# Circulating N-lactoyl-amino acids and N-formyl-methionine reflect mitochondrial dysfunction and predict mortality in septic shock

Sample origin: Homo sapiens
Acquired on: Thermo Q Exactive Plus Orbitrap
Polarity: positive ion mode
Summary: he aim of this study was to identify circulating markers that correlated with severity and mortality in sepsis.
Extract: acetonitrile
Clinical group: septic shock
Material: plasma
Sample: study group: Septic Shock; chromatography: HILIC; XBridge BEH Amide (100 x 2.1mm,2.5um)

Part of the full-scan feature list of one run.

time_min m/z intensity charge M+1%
7.24 196.118 1.5e8 1 8
7.30 118.086 1.3e6 - -
7.38 290.146 1.3e6 1 10
7.57 203.150 3.1e7 1 8
7.96 189.135 2.7e6 1 7
8.05 205.155 3.9e6 1 9
8.07 127.098 1.5e6 1 6
8.11 175.119 1.0e8 1 7
8.11 130.097 3.1e6 1 5
8.11 246.181 1.7e6 1 12
8.11 176.116 1.6e6 1 6
8.13 84.081 5.1e6 1 6
8.15 133.097 6.8e6 1 6
8.17 147.113 3.1e7 1 0
8.17 130.086 1.6e7 1 6
8.17 161.128 1.2e7 1 8
8.17 116.071 7.4e6 1 0
8.17 169.095 2.2e6 1 6
8.17 148.116 2.0e6 1 2
8.17 115.087 1.8e6 1 6
8.17 191.077 1.4e6 1 6
8.17 191.139 1.3e6 1 7
8.19 189.160 2.0e7 1 9
8.19 102.091 1.8e6 1 5
8.23 84.081 5.4e6 - -
8.27 179.128 2.7e6 2 16
8.27 357.249 2.0e6 1 18
8.33 84.081 3.2e6 - -
8.48 175.144 1.9e7 - -
8.55 175.119 6.9e6 - -
8.57 175.144 2.9e7 1 9
9.08 315.080 9.7e6 1 11
9.08 346.009 2.2e6 - -
14.75 256.300 3.7e6 1 18
14.88 88.076 1.2e6 - -
15.10 130.159 2.4e6 1 9
15.47 124.087 5.8e8 1 7
15.47 98.071 3.7e7 - -
15.47 82.052 3.1e7 - -
15.47 81.045 1.8e7 1 5
15.47 85.040 1.6e7 - -
15.47 140.082 7.9e6 - -
15.47 99.055 7.3e6 - -
15.47 99.079 2.6e6 - -
15.47 85.076 2.6e6 - -
